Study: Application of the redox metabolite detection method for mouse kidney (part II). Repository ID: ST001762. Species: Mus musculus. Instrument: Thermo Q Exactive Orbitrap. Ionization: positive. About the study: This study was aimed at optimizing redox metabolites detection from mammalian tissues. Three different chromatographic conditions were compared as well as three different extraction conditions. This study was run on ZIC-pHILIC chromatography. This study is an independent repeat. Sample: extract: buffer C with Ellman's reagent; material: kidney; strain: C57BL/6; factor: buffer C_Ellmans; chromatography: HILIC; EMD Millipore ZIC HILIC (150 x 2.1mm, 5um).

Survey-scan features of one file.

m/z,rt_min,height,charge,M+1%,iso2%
172.116,3.90,2.3e5,-,-,-
134.060,3.90,1.3e5,-,-,-
113.060,3.90,7.8e4,-,-,-
240.036,3.90,7.6e4,-,-,-
169.061,3.93,3.4e5,-,-,-
143.081,3.93,3.1e5,-,-,-
90.546,3.93,1.7e5,-,-,-
105.954,3.93,5.3e4,-,-,-
413.775,3.95,3.8e5,-,-,-
172.169,3.95,1.0e5,-,-,-
418.948,3.95,8.6e4,-,-,-
287.221,3.95,8.6e4,-,-,-
116.071,3.95,7.9e4,-,-,-
250.188,3.95,7.7e4,-,-,-
89.060,3.95,7.1e4,-,-,-
158.118,3.95,5.5e4,-,-,-
413.944,3.98,3.1e5,-,-,-
380.964,4.00,2.7e5,-,-,-
830.905,4.00,2.1e5,-,-,-
818.931,4.00,2.0e5,-,-,-
229.216,4.00,9.8e4,-,-,-
417.997,4.02,6.5e5,-,-,-
413.960,4.02,5.9e5,-,-,-
414.979,4.02,3.7e5,-,-,-
89.997,4.02,3.6e5,-,-,-
415.972,4.02,3.0e5,-,-,-
297.058,4.02,1.4e5,-,-,-
90.108,4.02,1.3e5,-,-,-
153.091,4.02,8.1e4,-,-,-
90.218,4.02,8.0e4,-,-,-
196.133,4.02,6.9e4,-,-,-
135.080,4.05,1.1e5,-,-,-
293.104,4.07,1.0e5,-,-,-
379.971,4.10,3.5e5,-,-,-
237.105,4.10,7.0e4,-,-,-
414.237,4.12,3.7e5,-,-,-
325.143,4.12,1.3e5,-,-,-
160.120,4.12,8.1e4,-,-,-
103.500,4.14,4.4e5,-,-,-
294.100,4.14,3.7e5,-,-,-
276.180,4.14,2.9e5,-,-,-
445.035,4.14,1.8e5,-,-,-
173.100,4.14,1.7e5,-,-,-
90.107,4.14,1.1e5,-,-,-
91.769,4.14,8.5e4,-,-,-
270.109,4.17,4.8e5,-,-,-
396.980,4.17,4.1e5,1,23,-
813.975,4.17,4.0e5,1,43,-
89.995,4.17,3.0e5,-,-,-
350.986,4.17,2.6e5,-,-,-
158.081,4.17,6.7e4,-,-,-
383.994,4.19,1.6e5,-,-,-
538.164,4.19,1.2e5,-,-,-
261.242,4.19,9.8e4,-,-,-
103.751,4.19,8.8e4,-,-,-
212.103,4.22,2.8e5,-,-,-
392.288,4.22,1.1e5,-,-,-
399.250,4.24,3.3e5,-,-,-
764.522,4.24,1.4e5,-,-,-
171.100,4.24,1.2e5,-,-,-
90.659,4.24,9.2e4,-,-,-
172.060,4.26,2.4e5,-,-,-
191.049,4.26,1.6e5,-,-,-
338.035,4.26,1.4e5,-,-,-
763.600,4.26,9.9e4,-,-,-
121.966,4.26,8.3e4,-,-,-
438.379,4.26,7.4e4,-,-,-
189.123,4.29,6.5e5,-,-,-
234.133,4.29,2.6e5,-,-,-
264.107,4.29,2.1e5,-,-,-
372.078,4.29,1.0e5,-,-,-
160.097,4.29,1.0e5,-,-,-
473.321,4.29,8.0e4,-,-,-
155.045,4.29,6.8e4,-,-,-
670.988,4.31,6.7e5,1,26,18
177.106,4.31,3.5e5,-,-,-
785.653,4.31,1.8e5,-,-,-
364.989,4.31,1.7e5,-,-,-
229.957,4.31,1.3e5,-,-,-
229.155,4.31,1.1e5,-,-,-
432.106,4.31,1.1e5,-,-,-
226.097,4.31,9.9e4,-,-,-
706.588,4.31,7.7e4,-,-,-
157.097,4.31,5.8e4,-,-,-
369.003,4.31,5.2e4,-,-,-
260.160,4.34,4.7e5,-,-,-
184.073,4.34,8.2e4,-,-,-
821.742,4.34,7.4e4,-,-,-
90.548,4.36,2.2e5,-,-,-
340.103,4.36,2.0e5,-,-,-
240.142,4.36,1.5e5,-,-,-
273.144,4.36,1.4e5,-,-,-
847.758,4.36,1.3e5,-,-,-
262.176,4.36,1.3e5,-,-,-
525.375,4.36,1.2e5,-,-,-
381.188,4.36,1.1e5,-,-,-
258.108,4.36,1.1e5,-,-,-
756.554,4.36,1.0e5,-,-,-
418.950,4.36,9.0e4,-,-,-
460.978,4.36,7.9e4,-,-,-
192.168,4.36,7.4e4,-,-,-
837.618,4.36,6.8e4,-,-,-
665.289,4.36,6.5e4,2,83,-
211.181,4.36,6.3e4,-,-,-
127.039,4.36,6.3e4,-,-,-
252.107,4.36,6.2e4,-,-,-
742.537,4.36,5.9e4,-,-,-
765.526,4.36,5.7e4,-,-,-
123.055,4.39,6.7e5,-,-,-
202.107,4.39,4.3e5,-,-,-
219.134,4.39,3.0e5,-,-,-
355.005,4.39,1.9e5,-,-,-
184.097,4.39,1.8e5,-,-,-
731.607,4.39,1.5e5,-,-,-
214.091,4.39,1.4e5,-,-,-
733.558,4.39,1.3e5,-,-,-
721.593,4.39,1.1e5,-,-,-
780.269,4.39,1.1e5,-,-,-
830.570,4.39,8.5e4,-,-,-
748.528,4.39,8.1e4,-,-,-
354.285,4.39,8.0e4,-,-,-
790.623,4.39,7.0e4,-,-,-
764.615,4.39,6.7e4,-,-,-
198.113,4.39,6.1e4,-,-,-
821.624,4.39,6.0e4,-,-,-
231.097,4.39,5.2e4,-,-,-
488.395,4.41,4.3e5,-,-,-
246.114,4.41,1.5e5,-,-,-
819.609,4.41,1.3e5,-,-,-
459.976,4.41,1.2e5,-,-,-
744.590,4.41,1.2e5,-,-,-
747.609,4.41,1.2e5,-,-,-
780.553,4.41,1.2e5,-,-,-
788.671,4.41,1.2e5,-,-,-
254.094,4.41,9.6e4,-,-,-
816.702,4.41,9.1e4,-,-,-
225.087,4.41,8.9e4,-,-,-
706.539,4.41,8.5e4,-,-,-
250.093,4.41,7.6e4,-,-,-
186.197,4.41,7.5e4,-,-,-
143.154,4.41,7.2e4,-,-,-
401.115,4.41,6.0e4,-,-,-
84.285,4.41,5.8e4,-,-,-
128.071,4.41,5.7e4,-,-,-
143.081,4.43,5.5e5,-,-,-
171.076,4.43,4.1e5,-,-,-
271.092,4.43,3.0e5,-,-,-
450.934,4.43,2.9e5,-,-,-
850.785,4.43,2.7e5,-,-,-
475.953,4.43,2.4e5,-,-,-
901.805,4.43,1.7e5,-,-,-
220.129,4.43,1.4e5,-,-,-
795.604,4.43,1.3e5,-,-,-
764.559,4.43,1.3e5,1,42,-
832.585,4.43,1.3e5,-,-,-
823.758,4.43,1.2e5,-,-,-
324.091,4.43,1.2e5,-,-,-
766.573,4.43,1.1e5,-,-,-
812.545,4.43,1.1e5,-,-,-
240.036,4.43,1.0e5,-,-,-
786.656,4.43,1.0e5,-,-,-
293.207,4.43,1.0e5,-,-,-
160.079,4.43,9.9e4,-,-,-
149.013,4.43,9.6e4,-,-,-
81.618,4.43,9.5e4,-,-,-
88.065,4.43,8.3e4,-,-,-
790.538,4.43,8.3e4,-,-,-
89.618,4.43,8.0e4,-,-,-
112.051,4.43,7.4e4,-,-,-
316.150,4.43,6.9e4,-,-,-
220.103,4.43,6.7e4,-,-,-
84.509,4.43,6.7e4,-,-,-
130.050,4.46,4.1e5,-,-,-
242.100,4.46,2.7e5,-,-,-
311.164,4.46,2.6e5,-,-,-
157.170,4.46,2.4e5,-,-,-
265.175,4.46,1.4e5,-,-,-
215.103,4.46,1.2e5,-,-,-
769.594,4.46,9.3e4,-,-,-
177.095,4.46,8.8e4,-,-,-
112.039,4.46,8.6e4,-,-,-
302.160,4.46,7.8e4,-,-,-
744.554,4.46,7.5e4,-,-,-
794.723,4.46,7.5e4,-,-,-
354.176,4.46,6.7e4,-,-,-
832.905,4.46,6.1e4,-,-,-
244.191,4.46,5.2e4,-,-,-
836.613,4.48,1.3e5,-,-,-
489.398,4.48,1.3e5,-,-,-
136.058,4.48,9.9e4,-,-,-
119.035,4.48,8.9e4,-,-,-
369.150,4.48,8.2e4,-,-,-
193.122,4.48,6.1e4,-,-,-
137.059,4.51,3.1e5,-,-,-
246.145,4.51,1.2e5,-,-,-
820.621,4.51,1.1e5,-,-,-
438.060,4.51,9.2e4,-,-,-
360.213,4.53,1.6e5,-,-,-
311.037,4.53,6.5e4,-,-,-
209.059,4.56,1.3e5,-,-,-
790.574,4.56,1.2e5,-,-,-
212.212,4.56,8.6e4,-,-,-
382.207,4.56,8.4e4,-,-,-
821.742,4.56,7.3e4,-,-,-
164.038,4.56,6.5e4,-,-,-
334.113,4.58,4.7e5,1,19,-
297.181,4.58,1.8e5,-,-,-
168.123,4.58,6.9e4,-,-,-
186.076,4.60,2.1e5,-,-,-
210.134,4.60,5.8e4,-,-,-
260.149,4.63,4.4e5,-,-,-
906.843,4.63,6.5e4,-,-,-
252.997,4.63,6.3e4,-,-,-
182.030,4.65,4.4e5,-,-,-
134.027,4.65,2.4e5,-,-,-
203.103,4.65,2.2e5,-,-,-
173.092,4.65,2.0e5,-,-,-
138.055,4.65,1.5e5,-,-,-
520.340,4.65,1.3e5,-,-,-
522.356,4.65,1.1e5,-,-,-
139.042,4.65,1.1e5,-,-,-
217.082,4.65,9.6e4,-,-,-
157.133,4.65,8.0e4,-,-,-
236.113,4.65,7.1e4,-,-,-
176.038,4.65,6.5e4,-,-,-
474.010,4.68,2.9e5,-,-,-
600.016,4.68,2.5e5,-,-,-
346.222,4.68,1.3e5,-,-,-
345.087,4.68,1.2e5,-,-,-
114.070,4.68,9.5e4,-,-,-
250.086,4.68,7.7e4,-,-,-
344.207,4.68,7.6e4,-,-,-
208.191,4.68,7.3e4,-,-,-
74.097,4.68,7.3e4,-,-,-
408.972,4.68,7.3e4,-,-,-
175.108,4.68,6.7e4,-,-,-
926.816,4.68,5.7e4,-,-,-
340.268,4.68,4.9e4,-,-,-
446.121,4.70,1.2e5,-,-,-
386.989,4.70,7.2e4,-,-,-
177.091,4.70,5.3e4,-,-,-
394.353,4.70,5.2e4,-,-,-
382.034,4.73,5.0e5,1,19,-
146.081,4.73,1.3e5,-,-,-
496.939,4.75,1.3e5,-,-,-
250.111,4.75,9.6e4,-,-,-
335.015,4.75,8.9e4,-,-,-
278.269,4.75,6.0e4,-,-,-
226.082,4.77,6.4e5,1,10,-
466.908,4.77,2.2e5,-,-,-
115.063,4.77,2.1e5,-,-,-
302.052,4.77,2.0e5,-,-,-
630.050,4.77,1.8e5,-,-,-
242.222,4.77,1.6e5,-,-,-
168.011,4.77,1.2e5,-,-,-
255.145,4.77,1.1e5,-,-,-
457.221,4.77,1.1e5,-,-,-
412.164,4.77,1.0e5,-,-,-
245.149,4.77,9.6e4,-,-,-
127.075,4.77,7.5e4,-,-,-
167.107,4.77,6.8e4,-,-,-
203.184,4.77,6.8e4,-,-,-
244.191,4.77,6.0e4,-,-,-
115.075,4.77,5.5e4,-,-,-
146.118,4.80,5.8e5,-,-,-
852.890,4.80,2.0e5,-,-,-
166.093,4.80,1.6e5,-,-,-
782.962,4.80,1.4e5,-,-,-
294.227,4.80,9.3e4,-,-,-
174.076,4.80,9.3e4,-,-,-
215.139,4.80,9.3e4,-,-,-
317.150,4.80,9.2e4,-,-,-
303.045,4.80,7.7e4,-,-,-
804.944,4.80,7.2e4,-,-,-
74.099,4.80,6.7e4,-,-,-
684.203,4.80,6.6e4,-,-,-
187.108,4.80,6.1e4,-,-,-
379.238,4.82,3.3e5,-,-,-
166.079,4.82,2.1e5,-,-,-
193.083,4.82,1.6e5,-,-,-
226.180,4.82,1.3e5,-,-,-
285.156,4.82,1.2e5,-,-,-
351.010,4.82,8.4e4,-,-,-
748.994,4.82,7.6e4,-,-,-
127.050,4.82,7.6e4,-,-,-
153.091,4.82,7.3e4,-,-,-
312.167,4.82,7.0e4,-,-,-
225.196,4.82,5.7e4,-,-,-
298.114,4.85,3.8e5,-,-,-
181.053,4.85,2.7e5,-,-,-
156.066,4.85,1.3e5,-,-,-
156.029,4.85,8.1e4,-,-,-
145.985,4.85,6.9e4,-,-,-
89.060,4.85,6.3e4,-,-,-
354.285,4.85,5.8e4,-,-,-
198.112,4.85,5.7e4,-,-,-
86.060,4.87,9.8e4,-,-,-
128.071,4.87,5.8e4,-,-,-
241.154,4.90,5.3e5,1,17,-
562.059,4.90,3.6e5,-,-,-
318.191,4.90,2.9e5,-,-,-
125.071,4.90,2.6e5,-,-,-
149.060,4.90,2.6e5,-,-,-
206.066,4.90,2.5e5,-,-,-
208.100,4.90,2.3e5,-,-,-
194.085,4.90,2.2e5,-,-,-
103.054,4.90,2.0e5,-,-,-
438.093,4.90,1.6e5,-,-,-
167.083,4.90,1.3e5,-,-,-
415.098,4.90,1.3e5,-,-,-
205.097,4.90,1.1e5,-,-,-
380.241,4.90,1.1e5,-,-,-
663.031,4.90,1.1e5,-,-,-
267.059,4.90,9.6e4,-,-,-
449.010,4.90,8.4e4,-,-,-
91.054,4.90,8.0e4,-,-,-
308.117,4.92,6.7e5,2,32,-
175.110,4.92,5.7e5,-,-,-
391.284,4.92,4.6e5,-,-,-
271.038,4.92,2.3e5,-,-,-
371.032,4.92,1.8e5,-,-,-
233.915,4.92,1.2e5,-,-,-
319.020,4.92,1.1e5,-,-,-
434.146,4.92,8.7e4,-,-,-
349.051,4.92,8.3e4,-,-,-
594.031,4.92,8.3e4,-,-,-
339.027,4.92,8.2e4,-,-,-
247.092,4.92,7.8e4,-,-,-
854.888,4.92,7.6e4,-,-,-
188.055,4.92,7.6e4,-,-,-
138.102,4.92,7.3e4,-,-,-
313.176,4.92,7.3e4,-,-,-
174.040,4.92,7.0e4,-,-,-
149.117,4.92,6.2e4,-,-,-
246.170,4.92,5.9e4,-,-,-
131.049,4.94,2.2e5,-,-,-
209.154,4.94,1.2e5,-,-,-
128.101,4.94,1.1e5,-,-,-
139.123,4.97,1.0e5,-,-,-
250.051,4.97,8.6e4,-,-,-
158.111,4.97,8.1e4,-,-,-
338.087,4.99,4.3e5,-,-,-
160.060,4.99,1.3e5,-,-,-
289.176,4.99,1.1e5,-,-,-
415.133,4.99,1.0e5,-,-,-
252.159,4.99,8.9e4,-,-,-
224.077,4.99,7.7e4,-,-,-
366.131,4.99,7.4e4,-,-,-
836.916,5.02,6.5e5,-,-,-
902.817,5.02,4.1e5,1,62,-
276.180,5.02,4.0e5,-,-,-
904.831,5.02,2.9e5,1,45,-
193.101,5.02,2.5e5,-,-,-
214.180,5.02,1.1e5,-,-,-
285.200,5.02,1.1e5,-,-,-
272.149,5.02,1.0e5,-,-,-
928.832,5.02,9.4e4,-,-,-
252.997,5.02,7.6e4,-,-,-
685.013,5.02,7.5e4,-,-,-
764.615,5.02,7.3e4,-,-,-
221.154,5.02,6.6e4,-,-,-
482.405,5.02,6.0e4,-,-,-
137.039,5.04,5.6e5,-,-,-
301.139,5.04,2.3e5,-,-,-
428.078,5.04,2.0e5,-,-,-
464.374,5.04,1.6e5,1,40,-
930.847,5.04,1.2e5,1,59,-
205.133,5.04,1.1e5,-,-,-
879.819,5.04,1.0e5,-,-,-
254.125,5.04,9.3e4,-,-,-
852.795,5.04,7.8e4,-,-,-
117.102,5.04,7.5e4,-,-,-
117.091,5.04,7.5e4,-,-,-
234.185,5.04,7.3e4,-,-,-
98.984,5.04,6.7e4,-,-,-
488.358,5.04,6.4e4,-,-,-
173.165,5.04,6.2e4,-,-,-
126.066,5.04,5.6e4,-,-,-
115.095,5.04,4.8e4,-,-,-
200.164,5.07,1.7e5,-,-,-
213.160,5.07,9.2e4,-,-,-
205.082,5.07,5.9e4,-,-,-
246.110,5.09,2.3e5,-,-,-
330.060,5.09,1.3e5,-,-,-
413.124,5.09,8.6e4,-,-,-
339.090,5.09,7.8e4,-,-,-
169.134,5.09,7.6e4,-,-,-
130.086,5.12,6.1e5,-,-,-
312.152,5.12,5.1e5,-,-,-
876.801,5.12,4.5e5,-,-,-
339.264,5.12,3.2e5,-,-,-
137.002,5.12,2.9e5,-,-,-
837.919,5.12,2.3e5,1,62,-
139.098,5.12,1.6e5,-,-,-
239.994,5.12,1.5e5,-,-,-
102.055,5.12,1.3e5,-,-,-
429.070,5.12,1.2e5,-,-,-
237.105,5.12,9.9e4,-,-,-
115.964,5.12,9.3e4,-,-,-
404.143,5.12,7.9e4,-,-,-
